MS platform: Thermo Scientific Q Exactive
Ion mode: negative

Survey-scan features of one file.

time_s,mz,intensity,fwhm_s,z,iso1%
1044,870.991,1.6e5,3,-,-
1044,818.009,1.5e5,2,-,-
1044,580.996,1.3e5,3,-,-
1044,82.003,7.1e5,2,-,-
1044,542.480,2.0e5,4,-,-
1044,521.969,1.4e5,2,-,-
1044,551.452,1.4e5,4,-,-
1044,777.008,1.3e5,2,-,-
1045,534.980,4.3e5,3,-,-
1045,125.993,1.4e5,4,-,-
1045,612.000,6.1e5,2,-,-
1045,224.015,5.6e5,12,-,-
1045,673.972,5.3e5,4,-,-
1045,583.481,4.9e5,6,-,-
1045,715.537,4.6e5,1,-,-
1045,747.486,4.2e5,5,2,59
1045,554.489,4.2e5,4,-,-
1045,520.973,4.1e5,3,-,-
1045,755.474,3.5e5,2,-,-
1045,713.970,3.5e5,4,-,-
1045,550.949,3.4e5,4,-,-
1045,729.945,3.4e5,1,-,-
1045,639.955,3.4e5,2,-,-
1045,838.953,3.2e5,2,-,-
1045,841.470,3.2e5,5,2,75
1045,829.990,3.0e5,2,-,-
1045,940.513,2.9e5,2,-,-
1045,853.949,2.9e5,2,-,-
1045,652.962,2.8e5,3,-,-
1045,684.979,2.4e5,3,-,-
1045,513.487,1.5e5,3,-,-
1046,676.964,6.8e5,5,2,44
1046,82.003,6.1e5,2,-,-
1046,602.976,5.9e5,2,-,-
1046,635.962,5.7e5,4,-,-
1046,788.488,5.4e5,2,-,-
1046,942.940,5.2e5,2,-,-
1046,463.969,5.0e5,2,-,-
1046,561.975,4.7e5,4,-,-
1046,643.977,4.2e5,3,-,-
1046,881.972,4.0e5,2,-,-
1046,934.952,4.0e5,3,-,-
1046,860.937,3.9e5,4,-,-
1046,742.991,3.8e5,2,-,-
1046,766.952,3.2e5,2,-,-
1046,759.963,3.1e5,2,-,-
1046,643.949,2.9e5,4,-,-
1046,896.019,2.9e5,4,-,-
1046,714.954,2.8e5,1,-,-
1046,673.472,1.5e5,2,-,-
1046,701.992,1.5e5,2,-,-
1046,509.986,1.4e5,2,-,-
1046,714.473,1.3e5,3,-,-
1046,848.956,1.3e5,3,2,112
1046,606.998,6.2e5,5,-,-
1046,624.483,5.7e5,3,-,-
1046,636.993,3.6e5,2,-,-
1046,794.965,3.1e5,4,-,-
1046,624.973,3.1e5,2,-,-
1046,143.999,2.9e5,13,-,-
1046,565.969,2.7e5,3,-,-
1046,283.961,2.5e5,5,-,-
1046,595.463,2.5e5,2,-,-
1046,541.979,8.2e5,6,-,-
1046,770.947,7.2e5,5,1,33
1046,553.959,4.8e5,3,-,-
1046,684.951,3.4e5,3,-,-
1046,546.473,3.2e5,2,-,-
1046,811.948,3.1e5,4,-,-
1046,307.997,2.6e5,3,-,-
1046,893.950,2.5e5,2,-,-
1046,263.147,1.4e5,5,-,-
1047,852.950,6.2e5,4,-,-
1047,591.969,5.5e5,4,1,57
1047,509.967,4.1e5,3,-,-
1047,142.075,3.9e5,9,-,-
1047,795.973,3.8e5,2,-,-
1047,802.950,2.9e5,2,-,-
1047,569.987,2.5e5,3,-,-
1047,295.089,2.4e5,7,-,-
1047,82.003,5.9e5,3,-,-
1047,631.968,4.8e5,4,2,39
1047,626.943,3.1e5,5,-,-
1047,428.958,2.2e5,2,-,-
1047,688.944,6.9e5,4,1,17
1047,712.962,6.1e5,5,-,-
1047,778.934,4.4e5,4,-,-
1047,632.955,3.6e5,2,-,-
1047,570.963,3.0e5,2,-,-
1047,920.958,2.3e5,5,-,-
1047,729.943,2.2e5,2,-,-
1047,140.009,2.1e5,3,-,-
1047,502.974,2.1e5,1,-,-
1047,647.942,2.0e5,2,-,-
1047,128.005,1.9e5,2,-,-
1047,647.971,1.2e5,2,-,-
1047,376.963,7.7e5,4,-,-
1047,650.987,7.1e5,5,-,-
1047,458.966,6.5e5,4,-,-
1047,486.982,6.4e5,4,-,-
1047,594.961,5.3e5,4,-,-
1047,756.952,4.3e5,2,-,-
1047,512.958,4.3e5,2,-,-
1047,419.977,2.5e5,1,-,-
1047,474.941,2.4e5,5,-,-
1047,307.002,2.4e5,2,-,-
1047,595.953,2.3e5,3,-,-
1047,636.464,2.2e5,3,-,-
1047,666.962,2.1e5,3,-,-
1048,73.029,8.5e5,16,-,-
1048,598.954,8.2e5,5,-,-
1048,606.942,8.0e5,4,-,-
1048,674.948,5.8e5,4,-,-
1048,494.969,5.6e5,5,-,-
1048,462.938,5.5e5,4,-,-
1048,630.960,5.2e5,4,-,-
1048,592.946,4.8e5,3,-,-
1048,696.932,4.5e5,3,-,-
1048,265.074,3.4e5,2,-,-
1048,95.025,3.0e5,2,-,-
1048,540.969,2.9e5,4,-,-
1048,346.956,2.3e5,3,-,-
1048,704.918,2.2e5,2,-,-
1048,402.917,2.2e5,1,-,-
1048,690.924,2.1e5,2,-,-
1048,772.925,2.0e5,2,-,-
1048,516.951,6.7e5,5,-,-
1048,548.956,6.3e5,4,1,35
1048,294.960,4.8e5,5,-,-
1048,584.959,3.6e5,2,-,-
1048,180.037,3.6e5,5,-,-
1048,404.979,3.6e5,6,-,-
1048,614.929,3.5e5,3,-,-
1048,544.940,3.0e5,5,-,-
1048,166.993,2.8e5,9,-,-
1048,638.947,2.6e5,3,-,-
1048,181.035,2.5e5,5,-,-
1048,566.923,2.4e5,1,-,-
1048,502.956,2.3e5,2,-,-
1048,510.962,2.2e5,2,-,-
1048,97.027,2.0e5,6,-,-
1048,264.008,2.0e5,9,-,-
1048,786.921,1.8e5,3,-,-
1048,365.964,1.8e5,3,-,-
1048,410.003,1.7e5,4,-,-
1048,648.927,1.7e5,2,-,-
1048,471.956,1.7e5,2,-,-
1048,524.938,6.9e5,3,-,-
1048,329.987,6.3e5,6,-,-
1048,197.048,6.2e5,5,-,-
1048,240.973,5.1e5,6,-,-
1048,180.041,4.2e5,3,-,-
1048,120.017,3.8e5,2,-,-
1048,510.943,3.7e5,4,-,-
1048,254.967,3.0e5,4,-,-
1048,330.989,2.7e5,3,-,-
1048,181.087,2.5e5,9,-,-
1048,556.944,2.5e5,3,-,-
1048,101.011,2.2e5,11,-,-
1048,340.989,2.0e5,4,-,-
1048,328.000,1.7e5,3,-,-
1048,221.031,1.5e5,2,-,-
1048,483.965,1.5e5,2,-,-
1049,466.954,7.7e5,4,-,-
1049,158.970,6.9e5,9,-,-
1049,100.010,6.8e5,16,-,-
1049,386.942,4.7e5,5,-,-
1049,532.925,3.7e5,4,-,-
1049,622.915,2.2e5,4,-,-
1049,720.949,1.9e5,5,-,-
1049,712.904,1.6e5,3,-,-
1049,608.920,1.5e5,2,-,-
1049,484.920,1.4e5,5,-,-
1049,572.917,1.4e5,2,-,-
1049,380.935,6.9e5,6,-,-
1049,166.983,6.7e5,4,-,-
1049,276.950,4.9e5,7,-,-
1049,143.108,4.7e5,29,-,-
1049,245.997,3.4e5,4,-,-
1049,227.005,3.1e5,2,-,-
1049,180.932,2.5e5,2,-,-
1049,564.931,1.8e5,4,-,-
1049,122.033,1.8e5,3,-,-
1049,400.924,1.6e5,3,-,-
1049,540.912,1.6e5,3,-,-
1049,412.966,3.2e5,5,-,-
1049,482.927,1.6e5,3,-,-
1049,136.991,1.4e5,29,-,-
1049,356.963,1.3e5,1,-,-
1050,298.931,9.3e5,8,-,-
1050,434.948,8.7e5,6,-,-
1050,114.980,4.6e5,6,-,-
1050,278.929,4.1e5,4,-,-
1050,129.056,3.8e5,15,-,-
1050,330.964,3.1e5,5,-,-
1050,428.940,2.3e5,5,-,-
1050,346.010,1.7e5,5,-,-
1050,198.981,1.7e5,2,-,-
1050,318.922,1.6e5,3,-,-
1050,314.905,1.4e5,1,-,-
1050,470.924,1.3e5,3,-,-
1050,368.919,6.7e5,5,-,-
1050,162.940,5.7e5,2,-,-
1050,346.937,2.8e5,5,-,-
1050,196.994,2.8e5,2,-,-
1050,72.009,2.5e5,4,-,-
1050,244.963,2.3e5,7,-,-
1050,130.087,2.3e5,30,-,-
1050,261.979,2.0e5,9,-,-
1050,281.107,1.6e5,2,-,-
1050,71.013,1.5e5,2,-,-
1050,159.992,1.4e5,3,-,-
1050,148.061,1.4e5,5,-,-
1050,247.976,1.4e5,6,-,-
1050,274.960,1.3e5,4,-,-
1050,75.008,9.2e5,20,-,-
1050,172.958,5.9e5,3,-,-
1050,450.922,3.4e5,4,-,-
1050,392.938,2.9e5,4,-,-
1050,436.927,1.9e5,4,-,-
1050,329.979,1.8e5,6,-,-
1050,85.029,1.6e5,3,-,-
1050,320.913,1.6e5,7,-,-
1050,452.902,1.3e5,2,-,-
1050,227.201,1.3e5,28,-,-
1050,256.921,1.2e5,7,-,-
1051,101.981,7.0e5,2,-,-
1051,304.939,4.9e5,8,-,-
1051,326.908,2.0e5,5,-,-
1051,388.922,2.0e5,5,-,-
1051,145.971,2.0e5,2,-,-
1051,137.996,1.9e5,6,-,-
1051,216.060,1.3e5,1,-,-
1051,73.029,7.4e5,2,-,-
1051,286.916,5.5e5,7,-,-
1051,115.076,4.5e5,32,-,-
1051,85.999,3.9e5,3,-,-
1051,171.139,3.6e5,32,-,-
1051,280.968,1.9e5,6,-,-
1051,365.031,1.6e5,7,-,-
1051,264.934,1.5e5,6,-,-
1051,258.986,9.3e5,12,-,-
1051,310.935,5.5e5,7,-,-
1051,120.038,5.1e5,10,-,-
1051,354.924,1.8e5,7,-,-
1051,91.030,1.8e5,5,-,-
1051,157.055,1.5e5,4,-,-
1051,154.947,1.5e5,4,-,-
1051,458.910,1.4e5,1,-,-
1051,181.089,1.3e5,4,-,-
1051,116.929,8.3e5,27,-,-
1051,306.919,2.9e5,8,-,-
1051,248.960,2.7e5,9,-,-
1051,248.986,2.7e5,9,-,-
1051,376.907,2.3e5,7,-,-
1051,129.092,2.1e5,26,-,-
1051,222.942,1.6e5,1,-,-
1051,322.892,1.3e5,3,-,-
1052,178.934,2.4e5,11,-,-
1052,158.939,2.0e5,5,-,-
1052,144.975,8.5e5,7,-,-
1052,101.061,4.0e5,28,-,-
1052,205.974,2.3e5,7,-,-
1052,164.978,1.8e5,10,-,-
1052,240.947,6.5e5,12,-,-
1052,198.965,3.0e5,12,-,-
1052,201.020,3.0e5,17,-,-
1052,283.029,3.0e5,20,-,-
1052,223.125,2.0e5,4,-,-
1052,177.983,1.4e5,10,-,-
1053,73.029,6.8e5,2,-,-
1053,121.031,4.6e5,34,-,-
1053,181.086,1.4e5,5,-,-
1053,157.087,1.3e5,30,-,-
1053,244.905,2.7e5,8,-,-
1053,179.976,2.2e5,21,-,-
1053,222.915,1.4e5,5,-,-
1053,228.931,8.5e5,12,-,-
1053,206.950,1.4e5,12,-,-
1054,76.970,2.7e5,9,-,-
1054,72.009,2.6e5,26,-,-
1054,178.963,1.8e5,8,-,-
1054,260.892,1.4e5,27,-,-
1054,120.035,1.3e5,31,-,-
1054,73.029,7.3e5,2,-,-
1054,112.986,6.6e5,4,-,-
1054,294.903,3.5e5,9,-,-
1054,224.916,3.3e5,21,-,-
1055,82.030,1.9e5,12,-,-
1055,91.030,1.8e5,5,-,-
1055,264.908,1.7e5,9,-,-
1055,82.003,1.4e5,2,-,-
1055,272.921,2.0e5,10,-,-
1055,188.939,8.7e5,12,-,-
1055,182.988,1.5e5,11,-,-
1055,97.041,1.3e5,8,-,-
1056,112.986,7.4e5,1,-,-
1056,87.045,2.8e5,14,-,-
1056,96.940,1.8e5,5,-,-
1056,98.975,2.5e5,11,-,-
1056,114.936,1.5e5,27,-,-
1056,126.905,3.7e5,26,-,-
1057,112.986,7.3e5,1,-,-
1057,85.999,6.2e5,27,-,-
1057,134.973,4.6e5,16,-,-
1057,180.952,2.3e5,28,-,-
1057,214.939,2.1e5,25,-,-
1057,118.952,2.0e5,27,-,-
1057,88.004,1.4e5,24,-,-
1057,199.170,2.5e5,30,-,-
1058,112.986,7.5e5,2,-,-
1058,97.000,2.1e5,7,-,-
1058,98.025,2.1e5,12,-,-
1058,140.966,1.6e5,3,-,-
1059,136.962,1.5e5,25,-,-
1059,76.970,2.7e5,4,-,-
1059,255.233,2.4e5,31,-,-
1059,96.939,2.2e5,6,-,-
1060,92.975,3.8e5,4,-,-
1060,103.040,1.8e5,29,-,-
1060,156.005,2.3e5,29,-,-
1061,94.972,1.6e5,26,-,-
1061,83.025,8.3e5,22,-,-
1061,91.030,2.5e5,3,-,-
1061,96.939,2.3e5,2,-,-
1061,151.061,1.7e5,29,-,-
1061,72.993,1.6e5,28,-,-
1061,136.051,1.4e5,2,-,-
1061,134.036,1.3e5,17,-,-
1061,120.038,5.8e5,26,-,-
1062,101.024,3.9e5,19,-,-
1062,135.051,3.0e5,28,-,-
1062,99.038,1.3e5,7,-,-
1063,115.040,8.6e5,33,-,-
1063,100.004,2.5e5,17,-,-
1063,178.963,1.3e5,17,-,-
1063,122.025,1.3e5,21,-,-
1064,306.076,1.3e5,27,-,-
1064,156.001,4.7e5,31,-,-
1064,95.980,3.8e5,16,-,-
1064,76.970,3.0e5,4,-,-
1064,194.906,2.0e5,27,-,-
1065,216.928,5.1e5,28,-,-
1065,73.029,7.3e5,15,-,-
1065,144.975,6.8e5,16,-,-
1065,91.030,1.7e5,4,-,-
1065,233.154,1.3e5,30,1,10
1066,95.980,3.7e5,1,-,-
1066,97.000,2.4e5,7,-,-
1066,138.020,2.2e5,30,-,-
1066,114.020,1.5e5,31,-,-
1066,76.970,3.3e5,5,-,-
1067,134.973,3.5e5,2,-,-
1067,87.045,2.2e5,7,-,-
1067,140.962,8.0e5,2,-,-
1067,95.980,3.9e5,3,-,-
1067,87.009,3.2e5,29,-,-
1067,158.944,1.3e5,27,-,-
1068,116.072,1.3e5,28,-,-
1068,96.940,2.2e5,7,-,-
1069,141.071,8.8e5,2,1,5
1069,134.973,3.5e5,9,-,-
1069,97.000,2.4e5,3,-,-
1069,98.974,2.8e5,13,-,-
1069,140.966,2.0e5,1,-,-
1070,95.980,3.7e5,4,-,-
1070,156.998,3.0e5,12,-,-
1071,96.939,2.6e5,4,-,-
1071,86.025,2.0e5,31,-,-
1071,143.071,1.5e5,30,-,-
1071,97.041,1.3e5,11,-,-
1073,140.965,5.0e5,1,-,-
1074,95.980,4.4e5,5,-,-
1074,270.003,2.5e5,24,-,-
1074,101.061,3.2e5,5,-,-
1074,133.014,3.1e5,18,-,-
1074,505.988,1.4e5,20,-,-
1074,194.946,6.6e5,30,-,-
1074,101.024,4.0e5,15,-,-
1074,129.056,3.3e5,8,-,-
1074,217.003,1.9e5,26,-,-
1074,121.039,1.3e5,26,-,-
1075,141.071,6.6e5,2,-,-
1075,100.004,2.3e5,13,-,-
1076,135.045,1.4e5,28,-,-
1076,140.964,6.1e5,4,-,-
1076,141.072,5.6e5,2,-,-
1076,96.939,2.6e5,3,-,-
1076,117.019,1.4e5,27,-,-
1076,112.986,8.3e5,18,-,-
1076,92.975,4.1e5,17,-,-
1076,129.056,2.7e5,2,1,10
1077,76.970,3.3e5,7,-,-
1077,96.977,3.0e5,28,-,-
1077,97.001,2.5e5,3,-,-
1077,129.092,1.8e5,4,-,-
1077,109.041,4.1e5,32,-,-
1077,92.025,1.8e5,24,-,-
1077,107.025,1.4e5,10,-,-
1077,118.041,1.3e5,25,-,-
1077,227.101,9.0e5,7,-,-
1077,143.108,3.7e5,5,-,-
1077,265.057,2.4e5,6,-,-
1077,87.045,2.2e5,9,-,-
1077,176.936,2.2e5,19,-,-
1077,229.080,2.0e5,7,-,-
1077,91.030,2.0e5,12,-,-
1077,107.036,1.6e5,3,-,-
1077,111.020,1.3e5,29,-,-
1078,148.952,1.7e5,2,-,-
1078,99.020,1.4e5,3,-,-
